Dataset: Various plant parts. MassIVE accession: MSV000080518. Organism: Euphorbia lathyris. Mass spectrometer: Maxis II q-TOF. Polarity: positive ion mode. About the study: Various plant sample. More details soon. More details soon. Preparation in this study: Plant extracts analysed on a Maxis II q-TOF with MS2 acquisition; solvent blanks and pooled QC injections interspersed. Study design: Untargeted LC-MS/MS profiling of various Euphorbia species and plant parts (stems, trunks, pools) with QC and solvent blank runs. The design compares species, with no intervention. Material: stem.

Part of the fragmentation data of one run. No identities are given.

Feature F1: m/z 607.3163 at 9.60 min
mz=149.0949 | ab=100
mz=107.0488 | ab=68
mz=293.1495 | ab=44
mz=265.1590 | ab=44
mz=311.1619 | ab=33
mz=353.1725 | ab=31
mz=283.1712 | ab=19
mz=177.1253 | ab=18
mz=247.1418 | ab=17
mz=133.0656 | ab=17

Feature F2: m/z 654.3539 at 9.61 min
mz=311.1622 | ab=100
mz=293.1515 | ab=44
mz=312.1653 | ab=22
mz=265.1565 | ab=21
mz=175.1102 | ab=13
mz=283.1677 | ab=13
mz=133.0637 | ab=12
mz=149.0951 | ab=11
mz=107.0483 | ab=11
mz=275.1402 | ab=10

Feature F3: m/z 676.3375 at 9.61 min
mz=311.1620 | ab=100
mz=293.1518 | ab=46
mz=312.1651 | ab=20
mz=265.1569 | ab=19
mz=149.0945 | ab=15
mz=283.1675 | ab=14
mz=107.0486 | ab=14
mz=275.1404 | ab=10
mz=294.1554 | ab=9
mz=247.1461 | ab=9

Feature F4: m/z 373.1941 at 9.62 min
mz=313.1784 | ab=100
mz=295.1661 | ab=34
mz=217.1207 | ab=30
mz=314.1820 | ab=19
mz=267.1718 | ab=12
mz=199.1090 | ab=9
mz=296.1703 | ab=9
mz=171.1142 | ab=7
mz=149.0936 | ab=7
mz=253.1208 | ab=6

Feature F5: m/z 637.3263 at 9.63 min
mz=311.1606 | ab=100
mz=293.1500 | ab=42
mz=265.1555 | ab=28
mz=175.1093 | ab=25
mz=312.1664 | ab=21
mz=133.0633 | ab=18
mz=275.1395 | ab=18
mz=283.1653 | ab=15
mz=107.0493 | ab=14
mz=247.1461 | ab=13

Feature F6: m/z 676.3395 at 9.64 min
mz=311.1630 | ab=100
mz=293.1519 | ab=39
mz=312.1658 | ab=22
mz=265.1567 | ab=19
mz=149.0950 | ab=15
mz=107.0486 | ab=12
mz=283.1673 | ab=11
mz=275.1411 | ab=10
mz=247.1462 | ab=8
mz=599.2980 | ab=8

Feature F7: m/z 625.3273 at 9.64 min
mz=311.1610 | ab=100
mz=293.1519 | ab=61
mz=149.0947 | ab=35
mz=265.1552 | ab=35
mz=312.1649 | ab=24
mz=107.0485 | ab=24
mz=283.1677 | ab=23
mz=133.0640 | ab=19
mz=275.1416 | ab=18
mz=247.1476 | ab=16

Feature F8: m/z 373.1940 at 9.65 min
mz=313.1776 | ab=100
mz=295.1677 | ab=40
mz=217.1220 | ab=26
mz=314.1799 | ab=19
mz=267.1720 | ab=14
mz=296.1731 | ab=9
mz=199.1115 | ab=9
mz=355.1913 | ab=9
mz=145.0982 | ab=7
mz=123.0807 | ab=6

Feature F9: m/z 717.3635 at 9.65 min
mz=717.3697 | ab=100
mz=293.1561 | ab=14
mz=659.3177 | ab=11
mz=311.1605 | ab=9
mz=355.1668 | ab=6
mz=393.1714 | ab=5
mz=118.1385 | ab=4
mz=107.0486 | ab=4
mz=413.1750 | ab=4
mz=647.3179 | ab=4

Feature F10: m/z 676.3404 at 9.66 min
mz=311.1639 | ab=100
mz=293.1524 | ab=33
mz=312.1661 | ab=17
mz=265.1573 | ab=16
mz=149.0952 | ab=12
mz=283.1676 | ab=10
mz=107.0489 | ab=10
mz=275.1412 | ab=9
mz=247.1467 | ab=7
mz=294.1555 | ab=7

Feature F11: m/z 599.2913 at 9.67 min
mz=107.0488 | ab=100
mz=311.1604 | ab=98
mz=293.1504 | ab=95
mz=149.0944 | ab=56
mz=265.1569 | ab=51
mz=105.0334 | ab=24
mz=294.1547 | ab=23
mz=175.0755 | ab=21
mz=227.1046 | ab=19
mz=275.1405 | ab=18

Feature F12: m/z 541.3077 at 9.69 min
mz=313.1782 | ab=100
mz=295.1671 | ab=26
mz=541.3135 | ab=23
mz=314.1806 | ab=21
mz=267.1726 | ab=10
mz=151.1098 | ab=10
mz=251.1410 | ab=9
mz=277.1570 | ab=6
mz=249.1609 | ab=6
mz=355.1854 | ab=5

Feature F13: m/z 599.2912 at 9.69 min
mz=293.1511 | ab=100
mz=311.1609 | ab=93
mz=107.0484 | ab=91
mz=149.0949 | ab=57
mz=265.1553 | ab=35
mz=283.1667 | ab=29
mz=227.1046 | ab=24
mz=294.1560 | ab=20
mz=312.1636 | ab=20
mz=105.0317 | ab=18

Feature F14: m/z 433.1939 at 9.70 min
mz=311.1625 | ab=100
mz=293.1497 | ab=31
mz=312.1664 | ab=20
mz=265.1533 | ab=17
mz=275.1412 | ab=16
mz=294.1565 | ab=10
mz=433.1994 | ab=10
mz=247.1457 | ab=10
mz=283.1684 | ab=9
mz=233.1321 | ab=9

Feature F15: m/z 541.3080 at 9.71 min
mz=313.1780 | ab=100
mz=541.3138 | ab=30
mz=295.1671 | ab=29
mz=314.1810 | ab=23
mz=267.1727 | ab=11
mz=151.1104 | ab=10
mz=251.1405 | ab=8
mz=277.1558 | ab=7
mz=225.1254 | ab=6
mz=296.1708 | ab=6

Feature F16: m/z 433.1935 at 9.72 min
mz=311.1615 | ab=100
mz=293.1526 | ab=33
mz=312.1658 | ab=19
mz=275.1434 | ab=18
mz=251.1416 | ab=17
mz=265.1548 | ab=12
mz=247.1450 | ab=12
mz=283.1667 | ab=12
mz=433.1950 | ab=9
mz=233.1283 | ab=7

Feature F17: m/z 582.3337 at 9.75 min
mz=313.1784 | ab=100
mz=295.1667 | ab=25
mz=314.1805 | ab=22
mz=267.1719 | ab=10
mz=296.1697 | ab=4
mz=277.1564 | ab=4
mz=253.1206 | ab=4
mz=225.1257 | ab=4
mz=355.1880 | ab=4
mz=285.1828 | ab=3

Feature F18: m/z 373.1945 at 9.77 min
mz=313.1773 | ab=100
mz=295.1674 | ab=45
mz=217.1202 | ab=38
mz=314.1815 | ab=21
mz=199.1105 | ab=13
mz=267.1717 | ab=11
mz=296.1694 | ab=10
mz=355.1896 | ab=9
mz=123.0795 | ab=9
mz=253.1203 | ab=8

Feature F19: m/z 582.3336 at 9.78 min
mz=313.1776 | ab=100
mz=314.1811 | ab=24
mz=295.1661 | ab=24
mz=267.1705 | ab=8
mz=296.1689 | ab=4
mz=355.1895 | ab=4
mz=285.1819 | ab=4
mz=225.1261 | ab=4
mz=277.1570 | ab=4
mz=253.1204 | ab=3

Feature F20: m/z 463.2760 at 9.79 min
mz=151.1105 | ab=100
mz=463.2825 | ab=12
mz=152.1138 | ab=11
mz=95.0489 | ab=7
mz=295.1665 | ab=6
mz=133.1007 | ab=4
mz=81.0340 | ab=2
mz=313.1760 | ab=2
mz=109.0627 | ab=2
mz=83.0495 | ab=2

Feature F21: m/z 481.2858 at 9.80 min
mz=295.1667 | ab=100
mz=313.1782 | ab=91
mz=151.1104 | ab=39
mz=267.1722 | ab=35
mz=314.1798 | ab=29
mz=296.1692 | ab=20
mz=285.1819 | ab=20
mz=277.1553 | ab=19
mz=255.1334 | ab=16
mz=463.2794 | ab=12

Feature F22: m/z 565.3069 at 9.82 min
mz=313.1777 | ab=100
mz=295.1670 | ab=22
mz=314.1805 | ab=21
mz=565.3137 | ab=16
mz=267.1719 | ab=10
mz=177.1255 | ab=9
mz=133.0637 | ab=9
mz=563.2932 | ab=7
mz=175.1088 | ab=7
mz=107.0484 | ab=6

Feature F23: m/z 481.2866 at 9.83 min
mz=313.1768 | ab=100
mz=295.1670 | ab=90
mz=151.1101 | ab=35
mz=267.1710 | ab=32
mz=296.1708 | ab=25
mz=314.1799 | ab=23
mz=285.1819 | ab=16
mz=255.1350 | ab=14
mz=277.1555 | ab=13
mz=463.2815 | ab=11

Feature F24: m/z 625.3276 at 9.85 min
mz=311.1622 | ab=100
mz=293.1509 | ab=51
mz=177.1256 | ab=43
mz=265.1559 | ab=25
mz=107.0490 | ab=21
mz=312.1651 | ab=21
mz=283.1663 | ab=17
mz=275.1405 | ab=14
mz=247.1467 | ab=14
mz=88.0755 | ab=11

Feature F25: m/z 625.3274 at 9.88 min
mz=311.1628 | ab=100
mz=265.1544 | ab=34
mz=293.1515 | ab=33
mz=177.1264 | ab=29
mz=312.1650 | ab=22
mz=107.0487 | ab=19
mz=247.1466 | ab=15
mz=133.0628 | ab=14
mz=313.1790 | ab=13
mz=275.1423 | ab=11

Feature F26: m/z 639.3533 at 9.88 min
mz=311.1614 | ab=100
mz=293.1508 | ab=46
mz=177.1248 | ab=22
mz=265.1570 | ab=20
mz=133.0638 | ab=16
mz=283.1674 | ab=14
mz=175.1100 | ab=14
mz=275.1414 | ab=13
mz=247.1454 | ab=12
mz=107.0478 | ab=11

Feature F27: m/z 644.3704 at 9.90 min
mz=311.1626 | ab=100
mz=293.1519 | ab=47
mz=312.1651 | ab=25
mz=265.1566 | ab=25
mz=151.1104 | ab=20
mz=283.1671 | ab=15
mz=275.1411 | ab=13
mz=247.1463 | ab=11
mz=294.1549 | ab=10
mz=399.2137 | ab=7

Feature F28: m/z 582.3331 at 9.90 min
mz=313.1783 | ab=100
mz=314.1808 | ab=22
mz=295.1674 | ab=21
mz=267.1723 | ab=9
mz=277.1561 | ab=5
mz=355.1894 | ab=4
mz=133.0634 | ab=4
mz=296.1707 | ab=4
mz=285.1824 | ab=4
mz=175.1102 | ab=4

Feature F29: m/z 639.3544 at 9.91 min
mz=311.1617 | ab=100
mz=293.1516 | ab=34
mz=265.1546 | ab=24
mz=175.1106 | ab=20
mz=133.0643 | ab=19
mz=283.1658 | ab=15
mz=107.0483 | ab=15
mz=275.1400 | ab=13
mz=247.1472 | ab=13
mz=312.1635 | ab=12

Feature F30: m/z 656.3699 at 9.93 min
mz=311.1625 | ab=100
mz=293.1516 | ab=41
mz=312.1649 | ab=22
mz=265.1564 | ab=20
mz=149.0949 | ab=18
mz=107.0486 | ab=16
mz=283.1672 | ab=13
mz=275.1425 | ab=12
mz=247.1471 | ab=10
mz=294.1548 | ab=8

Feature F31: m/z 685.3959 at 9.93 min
mz=685.4012 | ab=100
mz=311.1618 | ab=52
mz=293.1518 | ab=32
mz=683.3057 | ab=27
mz=312.1657 | ab=22
mz=294.1552 | ab=21
mz=516.2181 | ab=14
mz=517.2087 | ab=13
mz=133.0674 | ab=13
mz=107.0498 | ab=12

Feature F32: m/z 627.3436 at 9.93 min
mz=311.1613 | ab=100
mz=293.1508 | ab=53
mz=265.1568 | ab=30
mz=151.1099 | ab=27
mz=312.1670 | ab=19
mz=283.1670 | ab=17
mz=275.1430 | ab=16
mz=294.1541 | ab=12
mz=247.1463 | ab=11
mz=233.1315 | ab=10

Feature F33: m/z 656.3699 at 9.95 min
mz=311.1630 | ab=100
mz=293.1519 | ab=45
mz=312.1656 | ab=23
mz=265.1566 | ab=23
mz=149.0951 | ab=19
mz=107.0486 | ab=16
mz=283.1673 | ab=14
mz=275.1411 | ab=14
mz=247.1466 | ab=10
mz=294.1549 | ab=10

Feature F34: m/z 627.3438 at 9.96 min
mz=311.1616 | ab=100
mz=293.1511 | ab=52
mz=151.1113 | ab=28
mz=265.1551 | ab=27
mz=312.1650 | ab=23
mz=283.1659 | ab=15
mz=247.1453 | ab=13
mz=275.1413 | ab=13
mz=294.1542 | ab=11
mz=251.1411 | ab=9

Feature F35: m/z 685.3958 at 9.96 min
mz=311.1623 | ab=100
mz=293.1473 | ab=39
mz=683.3248 | ab=26
mz=175.1093 | ab=24
mz=683.3379 | ab=23
mz=312.1660 | ab=23
mz=294.1505 | ab=23
mz=133.0616 | ab=18
mz=311.2111 | ab=18
mz=265.1573 | ab=15

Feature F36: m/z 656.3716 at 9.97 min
mz=311.1638 | ab=100
mz=293.1522 | ab=35
mz=312.1661 | ab=19
mz=265.1571 | ab=17
mz=149.0952 | ab=14
mz=107.0488 | ab=11
mz=283.1677 | ab=11
mz=275.1413 | ab=10
mz=247.1469 | ab=8
mz=294.1552 | ab=8

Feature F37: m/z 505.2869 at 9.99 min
mz=313.1769 | ab=100
mz=295.1667 | ab=64
mz=175.1103 | ab=54
mz=133.0628 | ab=37
mz=487.2823 | ab=23
mz=314.1799 | ab=22
mz=267.1722 | ab=15
mz=285.1804 | ab=13
mz=255.1362 | ab=13
mz=296.1706 | ab=12

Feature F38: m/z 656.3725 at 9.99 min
mz=311.1642 | ab=100
mz=293.1528 | ab=36
mz=312.1663 | ab=19
mz=265.1573 | ab=16
mz=149.0951 | ab=12
mz=283.1671 | ab=10
mz=107.0490 | ab=10
mz=275.1417 | ab=9
mz=247.1466 | ab=7
mz=294.1553 | ab=7

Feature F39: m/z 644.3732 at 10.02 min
mz=311.1645 | ab=100
mz=293.1529 | ab=37
mz=312.1661 | ab=19
mz=265.1574 | ab=17
mz=151.1106 | ab=14
mz=283.1678 | ab=11
mz=275.1421 | ab=9
mz=294.1555 | ab=8
mz=247.1464 | ab=8
mz=399.2152 | ab=6

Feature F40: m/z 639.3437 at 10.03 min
mz=311.1623 | ab=100
mz=293.1511 | ab=52
mz=265.1567 | ab=32
mz=107.0486 | ab=24
mz=149.0948 | ab=21
mz=312.1654 | ab=21
mz=283.1672 | ab=14
mz=275.1411 | ab=14
mz=247.1467 | ab=13
mz=294.1544 | ab=11

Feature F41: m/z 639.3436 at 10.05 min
mz=311.1625 | ab=100
mz=293.1518 | ab=54
mz=265.1566 | ab=27
mz=107.0483 | ab=25
mz=149.0953 | ab=23
mz=312.1650 | ab=22
mz=283.1674 | ab=18
mz=275.1401 | ab=15
mz=247.1463 | ab=14
mz=294.1558 | ab=10

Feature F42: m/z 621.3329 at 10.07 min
mz=107.0485 | ab=100
mz=265.1568 | ab=77
mz=293.1507 | ab=72
mz=149.0945 | ab=63
mz=353.1711 | ab=52
mz=311.1614 | ab=41
mz=283.1677 | ab=35
mz=247.1466 | ab=27
mz=275.1388 | ab=26
mz=237.1619 | ab=24

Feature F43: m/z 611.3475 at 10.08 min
mz=311.1616 | ab=100
mz=293.1499 | ab=60
mz=177.1252 | ab=51
mz=265.1563 | ab=34
mz=312.1655 | ab=23
mz=107.0478 | ab=23
mz=283.1671 | ab=23
mz=329.1728 | ab=16
mz=275.1415 | ab=15
mz=247.1438 | ab=13

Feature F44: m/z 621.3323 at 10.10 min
mz=107.0485 | ab=100
mz=293.1518 | ab=84
mz=265.1562 | ab=56
mz=149.0944 | ab=54
mz=353.1721 | ab=52
mz=311.1615 | ab=32
mz=247.1460 | ab=22
mz=283.1685 | ab=19
mz=395.2199 | ab=15
mz=275.1430 | ab=13

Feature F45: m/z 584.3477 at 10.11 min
mz=313.1777 | ab=100
mz=295.1669 | ab=33
mz=314.1812 | ab=32
mz=267.1719 | ab=17
mz=296.1688 | ab=8
mz=355.1903 | ab=8
mz=277.1561 | ab=8
mz=133.0640 | ab=8
mz=177.1260 | ab=7
mz=225.1251 | ab=7

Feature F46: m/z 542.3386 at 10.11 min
mz=279.1725 | ab=100
mz=280.1758 | ab=24
mz=297.1851 | ab=23
mz=237.1264 | ab=18
mz=251.1755 | ab=13
mz=151.1110 | ab=12
mz=197.0947 | ab=10
mz=269.1890 | ab=10
mz=209.1315 | ab=7
mz=313.1764 | ab=7

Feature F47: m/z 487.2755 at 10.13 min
mz=175.1101 | ab=100
mz=133.0637 | ab=61
mz=487.2811 | ab=16
mz=176.1140 | ab=12
mz=147.1151 | ab=11
mz=107.0483 | ab=10
mz=134.0672 | ab=5
mz=81.0702 | ab=3
mz=105.0678 | ab=3
mz=295.1650 | ab=3

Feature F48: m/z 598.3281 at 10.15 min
mz=295.1671 | ab=100
mz=267.1726 | ab=51
mz=313.1773 | ab=39
mz=277.1568 | ab=36
mz=149.0945 | ab=31
mz=107.0485 | ab=21
mz=355.1877 | ab=21
mz=296.1698 | ab=20
mz=337.1762 | ab=20
mz=249.1611 | ab=18

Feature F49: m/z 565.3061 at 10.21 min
mz=313.1776 | ab=100
mz=314.1810 | ab=21
mz=295.1689 | ab=18
mz=175.1113 | ab=10
mz=267.1739 | ab=9
mz=133.0616 | ab=6
mz=355.1889 | ab=5
mz=249.1612 | ab=5
mz=225.1251 | ab=4
mz=285.1843 | ab=4

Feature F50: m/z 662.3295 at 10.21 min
mz=495.2325 | ab=100
mz=662.3364 | ab=60
mz=435.2112 | ab=43
mz=311.1609 | ab=30
mz=496.2357 | ab=26
mz=393.1646 | ab=22
mz=293.1513 | ab=13
mz=436.2164 | ab=12
mz=265.1557 | ab=9
mz=177.1246 | ab=8

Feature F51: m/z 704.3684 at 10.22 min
mz=311.1610 | ab=100
mz=293.1509 | ab=77
mz=265.1554 | ab=41
mz=493.2183 | ab=34
mz=283.1680 | ab=27
mz=177.1264 | ab=27
mz=312.1674 | ab=26
mz=371.1814 | ab=22
mz=353.1726 | ab=19
mz=105.0322 | ab=16

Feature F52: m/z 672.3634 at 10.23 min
mz=293.1516 | ab=100
mz=353.1726 | ab=70
mz=311.1613 | ab=61
mz=151.1105 | ab=42
mz=265.1562 | ab=39
mz=294.1548 | ab=22
mz=367.1876 | ab=19
mz=275.1410 | ab=19
mz=354.1762 | ab=16
mz=312.1636 | ab=13

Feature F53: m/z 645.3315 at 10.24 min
mz=311.1627 | ab=100
mz=293.1519 | ab=50
mz=177.1253 | ab=39
mz=265.1554 | ab=30
mz=312.1657 | ab=25
mz=283.1668 | ab=22
mz=275.1413 | ab=14
mz=107.0486 | ab=14
mz=433.1995 | ab=12
mz=329.1725 | ab=11

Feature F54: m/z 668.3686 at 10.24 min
mz=311.1620 | ab=100
mz=293.1522 | ab=64
mz=473.1907 | ab=34
mz=265.1575 | ab=25
mz=312.1653 | ab=20
mz=283.1659 | ab=20
mz=88.0752 | ab=14
mz=351.1540 | ab=12
mz=474.1945 | ab=11
mz=175.1103 | ab=11

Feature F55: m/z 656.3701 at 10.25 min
mz=311.1631 | ab=100
mz=293.1519 | ab=44
mz=149.0950 | ab=27
mz=312.1657 | ab=23
mz=265.1567 | ab=20
mz=107.0482 | ab=15
mz=283.1668 | ab=12
mz=275.1410 | ab=11
mz=294.1547 | ab=9
mz=247.1465 | ab=8

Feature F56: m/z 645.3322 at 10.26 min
mz=311.1621 | ab=100
mz=293.1514 | ab=48
mz=177.1252 | ab=36
mz=265.1570 | ab=29
mz=312.1646 | ab=18
mz=283.1664 | ab=17
mz=329.1717 | ab=15
mz=247.1470 | ab=13
mz=275.1399 | ab=13
mz=433.1969 | ab=12

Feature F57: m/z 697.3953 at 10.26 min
mz=697.4041 | ab=100
mz=311.1607 | ab=13
mz=529.2192 | ab=10
mz=394.1628 | ab=9
mz=88.0789 | ab=8
mz=184.0701 | ab=7
mz=149.0943 | ab=7
mz=393.1629 | ab=7
mz=353.1684 | ab=6
mz=362.1673 | ab=6

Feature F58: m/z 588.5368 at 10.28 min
mz=588.5437 | ab=100
mz=240.2303 | ab=12
mz=571.5164 | ab=9
mz=572.5222 | ab=5
mz=241.2323 | ab=2
mz=281.1319 | ab=2
mz=395.1752 | ab=1
mz=335.1629 | ab=1
mz=529.2998 | ab=1
mz=129.1373 | ab=1

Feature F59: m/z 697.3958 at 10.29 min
mz=697.4041 | ab=100
mz=311.1638 | ab=17
mz=201.0866 | ab=8
mz=695.3351 | ab=7
mz=531.1953 | ab=7
mz=502.1796 | ab=7
mz=293.1494 | ab=6
mz=500.1875 | ab=6
mz=327.1527 | ab=6
mz=294.1469 | ab=5

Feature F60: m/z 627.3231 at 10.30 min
mz=177.1255 | ab=100
mz=311.1608 | ab=77
mz=293.1520 | ab=68
mz=107.0483 | ab=45
mz=265.1552 | ab=22
mz=283.1656 | ab=22
mz=277.1561 | ab=18
mz=178.1308 | ab=16
mz=294.1584 | ab=13
mz=295.1685 | ab=11

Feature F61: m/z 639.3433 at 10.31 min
mz=311.1619 | ab=100
mz=293.1515 | ab=48
mz=149.0949 | ab=36
mz=107.0483 | ab=26
mz=265.1556 | ab=21
mz=312.1628 | ab=19
mz=283.1664 | ab=14
mz=247.1468 | ab=13
mz=275.1408 | ab=13
mz=294.1549 | ab=10

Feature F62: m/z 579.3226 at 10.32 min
mz=149.0946 | ab=100
mz=107.0483 | ab=73
mz=311.1617 | ab=68
mz=293.1519 | ab=67
mz=265.1554 | ab=24
mz=313.1789 | ab=23
mz=294.1573 | ab=17
mz=283.1674 | ab=17
mz=227.1049 | ab=16
mz=175.0715 | ab=14

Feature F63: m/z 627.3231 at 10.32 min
mz=177.1259 | ab=100
mz=311.1616 | ab=87
mz=293.1505 | ab=68
mz=107.0478 | ab=36
mz=265.1572 | ab=27
mz=227.1031 | ab=15
mz=283.1676 | ab=15
mz=178.1296 | ab=12
mz=312.1625 | ab=11
mz=275.1402 | ab=10

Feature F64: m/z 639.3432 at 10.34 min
mz=311.1626 | ab=100
mz=293.1510 | ab=46
mz=149.0944 | ab=35
mz=265.1568 | ab=26
mz=107.0481 | ab=26
mz=312.1632 | ab=21
mz=283.1667 | ab=16
mz=275.1407 | ab=13
mz=294.1554 | ab=12
mz=247.1449 | ab=11

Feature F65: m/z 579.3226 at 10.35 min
mz=149.0940 | ab=100
mz=293.1501 | ab=77
mz=311.1623 | ab=54
mz=107.0485 | ab=52
mz=265.1569 | ab=33
mz=227.1055 | ab=21
mz=313.1775 | ab=21
mz=283.1643 | ab=17
mz=294.1532 | ab=16
mz=237.1625 | ab=15

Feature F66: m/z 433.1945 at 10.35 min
mz=433.1993 | ab=100
mz=311.1626 | ab=53
mz=119.0856 | ab=23
mz=293.1489 | ab=19
mz=312.1634 | ab=15
mz=105.0327 | ab=14
mz=275.1380 | ab=11
mz=415.2194 | ab=10
mz=233.1309 | ab=8
mz=123.0797 | ab=7

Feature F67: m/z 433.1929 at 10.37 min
mz=433.1988 | ab=100
mz=311.1612 | ab=65
mz=293.1484 | ab=24
mz=415.2089 | ab=22
mz=119.0839 | ab=16
mz=105.0318 | ab=11
mz=312.1622 | ab=10
mz=265.1532 | ab=9
mz=281.1422 | ab=9
mz=237.1615 | ab=7

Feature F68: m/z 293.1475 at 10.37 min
mz=275.1391 | ab=100
mz=247.1477 | ab=63
mz=233.1348 | ab=57
mz=265.1549 | ab=47
mz=223.1188 | ab=44
mz=251.1412 | ab=43
mz=209.0888 | ab=23
mz=137.1002 | ab=21
mz=219.1182 | ab=15
mz=209.1204 | ab=14

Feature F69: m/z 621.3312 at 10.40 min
mz=149.0947 | ab=100
mz=107.0481 | ab=81
mz=265.1576 | ab=77
mz=293.1505 | ab=70
mz=353.1704 | ab=52
mz=311.1623 | ab=40
mz=237.1619 | ab=31
mz=275.1410 | ab=26
mz=283.1678 | ab=24
mz=177.1261 | ab=19

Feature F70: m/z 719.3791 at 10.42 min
mz=719.3868 | ab=100
mz=311.1601 | ab=23
mz=661.3359 | ab=21
mz=312.1675 | ab=12
mz=247.1479 | ab=8
mz=435.2085 | ab=6
mz=89.0806 | ab=6
mz=495.2151 | ab=6
mz=717.7897 | ab=6
mz=650.3284 | ab=6

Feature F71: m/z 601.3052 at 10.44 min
mz=151.1102 | ab=100
mz=293.1513 | ab=92
mz=311.1619 | ab=79
mz=265.1557 | ab=43
mz=105.0323 | ab=41
mz=343.1870 | ab=22
mz=227.1035 | ab=21
mz=433.1969 | ab=21
mz=175.0740 | ab=21
mz=312.1636 | ab=20

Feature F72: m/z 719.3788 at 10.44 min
mz=311.1615 | ab=100
mz=293.1509 | ab=60
mz=165.0927 | ab=44
mz=275.1389 | ab=41
mz=159.1135 | ab=40
mz=247.1426 | ab=32
mz=297.1321 | ab=31
mz=209.1237 | ab=29
mz=269.1984 | ab=28
mz=223.1015 | ab=27

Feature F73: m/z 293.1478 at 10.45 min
mz=293.1504 | ab=100
mz=265.1562 | ab=39
mz=247.1513 | ab=28
mz=275.1406 | ab=16
mz=233.1326 | ab=12
mz=251.1468 | ab=12
mz=171.0793 | ab=10
mz=199.0723 | ab=8
mz=232.1215 | ab=8
mz=210.0998 | ab=7

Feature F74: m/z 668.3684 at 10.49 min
mz=311.1614 | ab=100
mz=293.1513 | ab=39
mz=175.1100 | ab=38
mz=133.0640 | ab=27
mz=312.1655 | ab=27
mz=265.1573 | ab=17
mz=283.1659 | ab=12
mz=275.1399 | ab=10
mz=294.1566 | ab=10
mz=247.1454 | ab=6

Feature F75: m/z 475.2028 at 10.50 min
mz=475.2090 | ab=100
mz=293.1497 | ab=10
mz=105.0320 | ab=7
mz=311.1614 | ab=6
mz=265.1620 | ab=6
mz=353.1759 | ab=4
mz=266.1559 | ab=3
mz=95.0892 | ab=2
mz=312.1578 | ab=2
mz=171.0716 | ab=2

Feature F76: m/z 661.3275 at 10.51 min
mz=311.1624 | ab=100
mz=293.1513 | ab=55
mz=265.1568 | ab=28
mz=151.1103 | ab=23
mz=312.1655 | ab=21
mz=283.1662 | ab=15
mz=275.1409 | ab=13
mz=247.1456 | ab=12
mz=294.1555 | ab=10
mz=251.1401 | ab=9

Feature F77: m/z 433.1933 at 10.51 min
mz=311.1630 | ab=100
mz=293.1511 | ab=40
mz=312.1648 | ab=24
mz=433.1979 | ab=17
mz=265.1570 | ab=15
mz=247.1467 | ab=14
mz=275.1390 | ab=14
mz=283.1647 | ab=13
mz=294.1544 | ab=10
mz=233.1324 | ab=10

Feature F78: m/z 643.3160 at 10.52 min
mz=311.1613 | ab=100
mz=293.1513 | ab=71
mz=265.1573 | ab=39
mz=353.1725 | ab=37
mz=151.1110 | ab=36
mz=177.1252 | ab=34
mz=283.1658 | ab=25
mz=275.1417 | ab=20
mz=247.1461 | ab=20
mz=312.1666 | ab=18

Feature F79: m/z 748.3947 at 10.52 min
mz=88.0754 | ab=100
mz=311.1622 | ab=61
mz=293.1524 | ab=22
mz=312.1626 | ab=9
mz=283.1685 | ab=5
mz=151.1074 | ab=5
mz=265.1551 | ab=5
mz=251.1416 | ab=5
mz=294.1554 | ab=5
mz=161.0924 | ab=4

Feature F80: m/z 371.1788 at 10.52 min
mz=313.1782 | ab=100
mz=295.1610 | ab=35
mz=311.1621 | ab=34
mz=217.1216 | ab=31
mz=293.1461 | ab=22
mz=265.1573 | ab=20
mz=283.1657 | ab=15
mz=312.1648 | ab=15
mz=199.1093 | ab=15
mz=171.1114 | ab=15

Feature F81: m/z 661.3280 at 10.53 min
mz=311.1620 | ab=100
mz=293.1516 | ab=52
mz=265.1569 | ab=27
mz=312.1656 | ab=22
mz=151.1103 | ab=22
mz=283.1672 | ab=14
mz=275.1404 | ab=14
mz=247.1466 | ab=11
mz=294.1552 | ab=11
mz=251.1406 | ab=8

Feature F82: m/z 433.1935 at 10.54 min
mz=311.1617 | ab=100
mz=433.1980 | ab=39
mz=293.1516 | ab=33
mz=312.1654 | ab=22
mz=265.1596 | ab=15
mz=105.0329 | ab=10
mz=275.1424 | ab=10
mz=283.1701 | ab=8
mz=247.1469 | ab=8
mz=123.0428 | ab=7

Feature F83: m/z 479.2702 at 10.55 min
mz=311.1628 | ab=100
mz=151.1106 | ab=49
mz=293.1496 | ab=42
mz=253.1198 | ab=20
mz=343.1944 | ab=19
mz=225.1293 | ab=16
mz=283.1679 | ab=16
mz=177.1205 | ab=15
mz=265.1589 | ab=14
mz=477.2079 | ab=13

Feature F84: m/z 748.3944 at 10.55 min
mz=88.0757 | ab=100
mz=311.1613 | ab=51
mz=748.4027 | ab=23
mz=293.1510 | ab=22
mz=312.1659 | ab=13
mz=283.1680 | ab=8
mz=683.3265 | ab=7
mz=89.0792 | ab=6
mz=601.3099 | ab=5
mz=265.1560 | ab=4

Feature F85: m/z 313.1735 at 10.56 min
mz=313.1777 | ab=100
mz=295.1678 | ab=26
mz=225.1251 | ab=13
mz=267.1732 | ab=11
mz=207.1150 | ab=11
mz=123.0794 | ab=8
mz=285.1830 | ab=6
mz=253.1201 | ab=6
mz=121.0640 | ab=6
mz=191.1057 | ab=5

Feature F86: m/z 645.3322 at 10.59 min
mz=311.1624 | ab=100
mz=293.1517 | ab=50
mz=177.1260 | ab=39
mz=265.1567 | ab=32
mz=312.1649 | ab=28
mz=283.1676 | ab=18
mz=107.0483 | ab=17
mz=329.1729 | ab=16
mz=247.1459 | ab=14
mz=275.1408 | ab=14

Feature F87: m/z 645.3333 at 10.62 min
mz=311.1627 | ab=100
mz=293.1514 | ab=52
mz=177.1260 | ab=39
mz=265.1566 | ab=30
mz=312.1654 | ab=27
mz=329.1732 | ab=19
mz=283.1680 | ab=19
mz=433.1985 | ab=16
mz=247.1460 | ab=15
mz=294.1556 | ab=15

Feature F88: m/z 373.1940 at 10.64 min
mz=313.1772 | ab=100
mz=295.1671 | ab=38
mz=217.1206 | ab=33
mz=314.1814 | ab=19
mz=199.1096 | ab=11
mz=267.1719 | ab=9
mz=355.1883 | ab=9
mz=296.1694 | ab=8
mz=189.1262 | ab=7
mz=253.1206 | ab=6

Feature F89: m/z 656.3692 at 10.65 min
mz=311.1627 | ab=100
mz=293.1518 | ab=38
mz=177.1259 | ab=37
mz=265.1564 | ab=22
mz=312.1652 | ab=21
mz=283.1675 | ab=13
mz=275.1411 | ab=11
mz=107.0486 | ab=10
mz=247.1470 | ab=9
mz=88.0763 | ab=8

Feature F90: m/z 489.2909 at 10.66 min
mz=177.1262 | ab=100
mz=107.0485 | ab=27
mz=178.1285 | ab=13
mz=489.2948 | ab=12
mz=83.0870 | ab=7
mz=149.1322 | ab=2
mz=295.1649 | ab=2
mz=108.0515 | ab=2
mz=313.1793 | ab=1
mz=267.1706 | ab=1

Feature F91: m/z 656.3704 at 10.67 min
mz=311.1625 | ab=100
mz=177.1259 | ab=39
mz=293.1520 | ab=38
mz=312.1656 | ab=23
mz=265.1567 | ab=20
mz=283.1671 | ab=14
mz=275.1409 | ab=11
mz=107.0484 | ab=10
mz=247.1458 | ab=9
mz=294.1548 | ab=8

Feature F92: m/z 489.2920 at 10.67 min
mz=177.1265 | ab=100
mz=107.0487 | ab=23
mz=178.1293 | ab=14
mz=83.0850 | ab=4
mz=295.1706 | ab=2
mz=108.0515 | ab=2
mz=149.1318 | ab=1
mz=179.1330 | ab=1

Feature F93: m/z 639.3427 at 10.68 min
mz=311.1628 | ab=100
mz=293.1517 | ab=48
mz=177.1268 | ab=48
mz=265.1563 | ab=25
mz=107.0482 | ab=20
mz=312.1649 | ab=15
mz=283.1681 | ab=15
mz=247.1456 | ab=13
mz=275.1404 | ab=12
mz=294.1537 | ab=11

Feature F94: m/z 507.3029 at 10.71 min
mz=313.1782 | ab=100
mz=295.1678 | ab=85
mz=177.1259 | ab=46
mz=267.1726 | ab=29
mz=314.1815 | ab=23
mz=296.1705 | ab=20
mz=285.1835 | ab=15
mz=255.1368 | ab=15
mz=277.1575 | ab=13
mz=489.2964 | ab=10

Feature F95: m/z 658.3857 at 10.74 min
mz=311.1636 | ab=100
mz=293.1523 | ab=38
mz=312.1658 | ab=23
mz=265.1574 | ab=19
mz=283.1676 | ab=12
mz=177.1262 | ab=11
mz=151.1107 | ab=11
mz=275.1411 | ab=10
mz=294.1552 | ab=9
mz=247.1466 | ab=9

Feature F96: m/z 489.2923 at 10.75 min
mz=177.1263 | ab=100
mz=107.0489 | ab=20
mz=178.1294 | ab=14
mz=489.2975 | ab=12
mz=83.0859 | ab=4
mz=295.1681 | ab=3
mz=108.0512 | ab=2
mz=149.1320 | ab=1

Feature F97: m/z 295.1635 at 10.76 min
mz=295.1676 | ab=100
mz=267.1727 | ab=39
mz=277.1580 | ab=14
mz=253.1196 | ab=11
mz=211.1086 | ab=11
mz=225.1247 | ab=9
mz=207.1166 | ab=7
mz=199.1112 | ab=6
mz=135.0784 | ab=5
mz=249.1635 | ab=5

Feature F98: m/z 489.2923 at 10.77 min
mz=177.1266 | ab=100
mz=107.0487 | ab=20
mz=178.1293 | ab=15
mz=489.2978 | ab=12
mz=83.0858 | ab=4
mz=295.1671 | ab=2
mz=108.0523 | ab=2
mz=149.1318 | ab=1

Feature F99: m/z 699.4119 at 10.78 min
mz=699.4222 | ab=100
mz=311.1632 | ab=49
mz=293.1515 | ab=24
mz=265.1546 | ab=11
mz=237.1646 | ab=8
mz=313.1803 | ab=7
mz=130.1593 | ab=6
mz=267.1394 | ab=6
mz=197.1322 | ab=5
mz=97.0658 | ab=5

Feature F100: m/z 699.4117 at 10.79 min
mz=699.4205 | ab=100
mz=311.1606 | ab=34
mz=293.1521 | ab=26
mz=312.1656 | ab=8
mz=354.1764 | ab=8
mz=265.1524 | ab=7
mz=130.1564 | ab=7
mz=175.1109 | ab=7
mz=283.1653 | ab=6
mz=294.1466 | ab=6

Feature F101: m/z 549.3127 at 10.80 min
mz=177.1263 | ab=100
mz=267.1724 | ab=34
mz=295.1669 | ab=31
mz=107.0485 | ab=30
mz=178.1292 | ab=15
mz=313.1778 | ab=14
mz=489.2986 | ab=10
mz=296.1702 | ab=7
mz=171.1151 | ab=6
mz=277.1556 | ab=6

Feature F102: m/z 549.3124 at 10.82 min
mz=177.1259 | ab=100
mz=267.1730 | ab=38
mz=295.1675 | ab=32
mz=107.0481 | ab=26
mz=313.1787 | ab=13
mz=178.1295 | ab=13
mz=489.2991 | ab=12
mz=277.1558 | ab=9
mz=268.1761 | ab=8
mz=296.1687 | ab=7

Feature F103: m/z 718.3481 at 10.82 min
mz=293.1519 | ab=100
mz=353.1722 | ab=67
mz=311.1617 | ab=49
mz=265.1566 | ab=47
mz=149.0951 | ab=40
mz=107.0487 | ab=36
mz=105.0329 | ab=22
mz=275.1407 | ab=20
mz=415.1864 | ab=19
mz=294.1538 | ab=18

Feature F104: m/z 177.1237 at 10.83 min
mz=107.0475 | ab=100
mz=149.0240 | ab=8
mz=121.0627 | ab=6
mz=107.0816 | ab=6
mz=144.0667 | ab=6
mz=83.0836 | ab=5
mz=106.9418 | ab=5
mz=108.0486 | ab=5
mz=159.1173 | ab=5
mz=162.1027 | ab=5

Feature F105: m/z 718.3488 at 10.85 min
mz=293.1518 | ab=100
mz=353.1729 | ab=66
mz=311.1618 | ab=43
mz=265.1564 | ab=36
mz=149.0954 | ab=34
mz=107.0486 | ab=33
mz=105.0331 | ab=23
mz=275.1411 | ab=20
mz=415.1874 | ab=20
mz=294.1551 | ab=19

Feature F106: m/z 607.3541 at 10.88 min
mz=177.1260 | ab=100
mz=293.1516 | ab=57
mz=107.0483 | ab=50
mz=311.1610 | ab=42
mz=265.1573 | ab=20
mz=227.1071 | ab=14
mz=178.1287 | ab=11
mz=195.1161 | ab=10
mz=294.1522 | ab=10
mz=237.1628 | ab=10

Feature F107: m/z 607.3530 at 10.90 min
mz=177.1255 | ab=100
mz=293.1519 | ab=56
mz=311.1624 | ab=48
mz=107.0483 | ab=48
mz=265.1560 | ab=22
mz=227.1052 | ab=17
mz=178.1298 | ab=14
mz=283.1684 | ab=12
mz=201.0876 | ab=12
mz=294.1541 | ab=9

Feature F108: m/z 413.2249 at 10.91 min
mz=311.1600 | ab=100
mz=293.1531 | ab=47
mz=265.1549 | ab=21
mz=312.1614 | ab=16
mz=283.1680 | ab=15
mz=233.1317 | ab=12
mz=275.1420 | ab=11
mz=266.1639 | ab=8
mz=313.1771 | ab=8
mz=248.1469 | ab=7

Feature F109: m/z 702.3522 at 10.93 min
mz=311.1621 | ab=100
mz=293.1518 | ab=40
mz=175.1106 | ab=28
mz=312.1660 | ab=21
mz=265.1579 | ab=18
mz=133.0631 | ab=17
mz=275.1414 | ab=11
mz=283.1683 | ab=9
mz=294.1546 | ab=8
mz=247.1467 | ab=7

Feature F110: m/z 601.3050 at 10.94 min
mz=311.1628 | ab=100
mz=295.1649 | ab=76
mz=293.1500 | ab=74
mz=151.1092 | ab=71
mz=313.1774 | ab=56
mz=267.1725 | ab=29
mz=105.0349 | ab=26
mz=249.1636 | ab=22
mz=175.0735 | ab=22
mz=314.1814 | ab=22

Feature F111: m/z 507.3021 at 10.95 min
mz=313.1784 | ab=100
mz=295.1676 | ab=75
mz=177.1259 | ab=41
mz=314.1803 | ab=22
mz=267.1726 | ab=21
mz=296.1711 | ab=16
mz=255.1360 | ab=14
mz=285.1821 | ab=11
mz=277.1561 | ab=11
mz=107.0484 | ab=10

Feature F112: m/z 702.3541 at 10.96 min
mz=311.1627 | ab=100
mz=175.1105 | ab=38
mz=293.1505 | ab=31
mz=133.0638 | ab=23
mz=312.1645 | ab=23
mz=265.1568 | ab=13
mz=275.1433 | ab=11
mz=283.1664 | ab=10
mz=161.0950 | ab=8
mz=294.1566 | ab=7

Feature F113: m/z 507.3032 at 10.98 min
mz=313.1783 | ab=100
mz=295.1679 | ab=69
mz=177.1263 | ab=41
mz=314.1820 | ab=24
mz=267.1720 | ab=21
mz=296.1698 | ab=16
mz=255.1360 | ab=13
mz=285.1835 | ab=12
mz=277.1572 | ab=12
mz=107.0482 | ab=10

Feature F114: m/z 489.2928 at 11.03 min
mz=177.1267 | ab=100
mz=107.0489 | ab=27
mz=178.1294 | ab=15
mz=489.2981 | ab=14
mz=83.0862 | ab=5
mz=108.0513 | ab=2
mz=295.1683 | ab=2
mz=149.1318 | ab=1
mz=121.0641 | ab=1
mz=471.2886 | ab=1

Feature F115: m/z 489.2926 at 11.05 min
mz=177.1265 | ab=100
mz=107.0487 | ab=26
mz=489.2985 | ab=14
mz=178.1297 | ab=14
mz=83.0860 | ab=4
mz=295.1674 | ab=3
mz=108.0514 | ab=2
mz=471.2873 | ab=1
mz=149.1317 | ab=1
mz=313.1760 | ab=1

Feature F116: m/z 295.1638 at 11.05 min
mz=295.1681 | ab=100
mz=267.1722 | ab=30
mz=277.1577 | ab=11
mz=225.1248 | ab=10
mz=211.1098 | ab=9
mz=253.1206 | ab=8
mz=268.1770 | ab=7
mz=249.1617 | ab=7
mz=207.1162 | ab=6
mz=135.0796 | ab=6

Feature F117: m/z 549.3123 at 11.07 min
mz=177.1260 | ab=100
mz=107.0483 | ab=31
mz=295.1674 | ab=31
mz=267.1734 | ab=30
mz=178.1295 | ab=14
mz=313.1768 | ab=10
mz=489.2976 | ab=10
mz=296.1709 | ab=6
mz=268.1748 | ab=6
mz=277.1579 | ab=6

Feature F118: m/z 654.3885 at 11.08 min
mz=88.0757 | ab=100
mz=313.1779 | ab=76
mz=311.1631 | ab=34
mz=295.1658 | ab=18
mz=314.1786 | ab=14
mz=293.1500 | ab=13
mz=107.0476 | ab=10
mz=265.1535 | ab=8
mz=89.0785 | ab=8
mz=149.0950 | ab=5
